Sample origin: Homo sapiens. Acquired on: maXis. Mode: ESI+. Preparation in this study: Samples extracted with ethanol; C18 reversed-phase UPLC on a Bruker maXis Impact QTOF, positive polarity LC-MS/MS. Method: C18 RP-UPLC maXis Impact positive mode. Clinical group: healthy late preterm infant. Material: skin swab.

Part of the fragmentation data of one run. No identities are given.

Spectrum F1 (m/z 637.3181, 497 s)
mz | int
147.120 | 75
239.052 | 45
337.030 | 277
393.095 | 393
394.097 | 66
469.129 | 53
525.189 | 325
526.193 | 78
581.254 | 999
582.258 | 322
583.263 | 58
637.317 | 377

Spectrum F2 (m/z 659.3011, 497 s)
mz | int
136.063 | 25
656.452 | 41
657.407 | 37
657.467 | 100
659.300 | 999

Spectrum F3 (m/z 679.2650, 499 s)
mz | int
337.111 | 505
338.113 | 107
365.142 | 999
366.146 | 257
581.253 | 168
637.316 | 86
676.485 | 58
677.495 | 50

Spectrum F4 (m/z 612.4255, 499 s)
mz | int
179.072 | 23
259.045 | 31
269.136 | 37
317.175 | 36
351.161 | 23
609.337 | 28
609.426 | 41
609.916 | 31
612.423 | 999

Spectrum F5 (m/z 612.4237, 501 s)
mz | int
233.181 | 18
259.042 | 18
317.185 | 28
337.112 | 21
609.409 | 45
612.423 | 999

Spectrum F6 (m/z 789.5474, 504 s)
mz | int
337.113 | 103
365.143 | 96
445.246 | 41
477.297 | 49
477.342 | 42
786.538 | 58
787.469 | 40
787.542 | 97
789.550 | 999

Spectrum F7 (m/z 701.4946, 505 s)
mz | int
699.413 | 22
699.459 | 42
701.494 | 999

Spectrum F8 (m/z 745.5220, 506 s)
mz | int
337.115 | 34
742.501 | 29
743.471 | 36
743.532 | 56
745.521 | 999

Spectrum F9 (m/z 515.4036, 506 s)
mz | int
477.351 | 88
513.290 | 54
513.367 | 123
515.400 | 999

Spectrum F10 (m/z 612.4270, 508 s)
mz | int
309.285 | 49
317.179 | 87
609.378 | 49
612.423 | 999

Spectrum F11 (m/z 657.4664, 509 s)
mz | int
338.119 | 40
655.463 | 34
657.469 | 999

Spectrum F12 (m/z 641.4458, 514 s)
mz | int
233.175 | 15
325.203 | 31
337.113 | 25
447.298 | 18
505.340 | 16
638.932 | 15
639.421 | 40
641.445 | 999

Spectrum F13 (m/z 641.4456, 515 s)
mz | int
117.096 | 23
305.159 | 21
325.208 | 16
337.111 | 31
638.448 | 18
639.419 | 44
641.446 | 999

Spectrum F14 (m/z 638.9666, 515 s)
mz | int
325.210 | 964
337.106 | 889
389.264 | 599
563.395 | 523
635.419 | 579
635.492 | 999
636.409 | 593
637.368 | 531
637.461 | 544

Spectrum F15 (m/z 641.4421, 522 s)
mz | int
337.107 | 165
638.436 | 69
639.409 | 86
639.463 | 74
641.446 | 999

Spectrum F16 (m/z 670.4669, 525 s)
mz | int
338.109 | 16
389.258 | 17
667.415 | 64
667.513 | 44
668.417 | 40
668.516 | 19
670.466 | 999

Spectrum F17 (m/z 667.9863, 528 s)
mz | int
117.094 | 999
175.139 | 730
337.112 | 799
365.136 | 646
665.503 | 692

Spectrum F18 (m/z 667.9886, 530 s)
mz | int
337.110 | 934
365.135 | 999
447.298 | 568
664.472 | 646
665.437 | 535
665.495 | 503

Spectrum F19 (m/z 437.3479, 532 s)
mz | int
135.085 | 15
135.119 | 27
149.099 | 25
149.136 | 18
177.165 | 20
191.179 | 17
217.160 | 16
235.176 | 19
287.245 | 18
419.337 | 25
437.347 | 999

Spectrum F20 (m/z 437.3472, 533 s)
mz | int
107.088 | 56
109.102 | 39
121.101 | 32
123.117 | 30
135.124 | 28
137.137 | 31
149.097 | 32
149.132 | 27
161.133 | 26
177.165 | 38
189.165 | 26
191.179 | 30
201.167 | 32
215.177 | 38
233.193 | 52
235.176 | 55
287.241 | 118
303.242 | 31
419.369 | 27
423.366 | 27
437.348 | 999

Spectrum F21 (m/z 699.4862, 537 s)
mz | int
233.178 | 23
337.116 | 33
459.332 | 19
697.489 | 25
699.487 | 999

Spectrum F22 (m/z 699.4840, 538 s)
mz | int
117.092 | 21
337.108 | 11
389.266 | 10
447.295 | 24
505.340 | 16
563.376 | 14
697.436 | 10
699.486 | 999

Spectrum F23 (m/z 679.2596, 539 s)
mz | int
175.135 | 48
337.109 | 440
338.112 | 95
365.140 | 999
366.144 | 207
367.156 | 45

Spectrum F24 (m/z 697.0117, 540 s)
mz | int
175.135 | 560
337.113 | 821
389.263 | 999
447.300 | 663
505.340 | 551
563.366 | 397
621.427 | 364
679.476 | 579
693.465 | 420

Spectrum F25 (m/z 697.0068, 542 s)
mz | int
115.078 | 79
117.092 | 119
186.124 | 77
337.109 | 220
355.308 | 89
384.333 | 999
385.339 | 95
401.359 | 463
447.299 | 99
505.343 | 72
621.428 | 89
665.611 | 331
693.455 | 87

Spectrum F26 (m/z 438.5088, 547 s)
mz | int
107.089 | 33
287.243 | 42
438.510 | 999

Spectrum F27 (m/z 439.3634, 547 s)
mz | int
95.088 | 145
137.135 | 156
439.362 | 999

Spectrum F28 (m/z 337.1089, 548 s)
mz | int
298.314 | 126
337.108 | 999

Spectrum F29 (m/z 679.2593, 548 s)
mz | int
337.110 | 529
338.111 | 113
365.142 | 999
366.144 | 244
381.387 | 103
645.642 | 124
646.637 | 41
677.443 | 46

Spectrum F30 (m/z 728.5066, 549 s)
mz | int
117.094 | 15
186.129 | 21
233.176 | 16
389.252 | 20
563.390 | 18
724.961 | 25
725.506 | 99
725.624 | 14
725.840 | 170
726.172 | 133
726.501 | 27
726.823 | 17
728.506 | 999

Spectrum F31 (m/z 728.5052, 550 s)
mz | int
117.093 | 16
175.131 | 7
186.126 | 8
337.107 | 14
389.253 | 16
447.300 | 16
505.348 | 14
563.381 | 11
621.427 | 8
679.477 | 9
724.984 | 13
725.419 | 8
725.501 | 57
725.578 | 8
725.835 | 58
725.960 | 8
726.178 | 46
726.512 | 28
726.849 | 12
727.000 | 9
728.506 | 999

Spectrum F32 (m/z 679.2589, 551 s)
mz | int
337.108 | 380
338.113 | 92
365.141 | 999
366.144 | 188
381.387 | 105
645.644 | 79

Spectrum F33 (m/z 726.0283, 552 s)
mz | int
117.095 | 471
157.109 | 319
175.137 | 456
186.126 | 395
389.254 | 494
438.287 | 304
447.296 | 410
505.339 | 999
506.344 | 369
563.385 | 581
679.465 | 505
723.399 | 574
723.514 | 357
723.616 | 380
724.406 | 426
724.488 | 300

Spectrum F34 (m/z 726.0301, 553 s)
mz | int
117.093 | 336
175.134 | 500
186.123 | 253
337.113 | 999
338.111 | 403
389.252 | 251
447.298 | 264
505.335 | 414
563.393 | 326
622.433 | 182
679.481 | 174
723.395 | 210
723.611 | 180
724.461 | 285

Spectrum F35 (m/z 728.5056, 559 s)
mz | int
117.095 | 31
337.112 | 69
445.293 | 31
725.507 | 263
725.834 | 291
726.168 | 246
726.504 | 182
726.843 | 55
728.505 | 999

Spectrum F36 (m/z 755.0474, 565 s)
mz | int
115.079 | 594
117.092 | 613
157.103 | 768
175.132 | 547
215.146 | 434
313.209 | 377
331.214 | 372
337.112 | 514
389.258 | 603
447.300 | 999
448.308 | 495
505.347 | 938
563.389 | 618
621.430 | 763
679.471 | 650
737.521 | 429

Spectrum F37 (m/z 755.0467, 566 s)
mz | int
175.132 | 708
186.123 | 551
389.252 | 654
447.299 | 999
563.381 | 775
679.469 | 793
680.466 | 642

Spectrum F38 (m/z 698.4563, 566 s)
mz | int
337.110 | 88
384.326 | 49
401.357 | 50
675.455 | 58
698.460 | 999

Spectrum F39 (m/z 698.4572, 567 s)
mz | int
337.109 | 38
675.442 | 80
675.956 | 74
698.459 | 999

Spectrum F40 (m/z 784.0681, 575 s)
mz | int
115.075 | 858
117.092 | 663
157.105 | 434
175.135 | 541
186.127 | 809
233.174 | 712
244.167 | 375
291.217 | 370
331.217 | 380
337.109 | 794
389.255 | 468
447.297 | 999
503.319 | 453
505.335 | 960
563.387 | 707
621.433 | 531
622.438 | 419
679.468 | 643
737.511 | 692
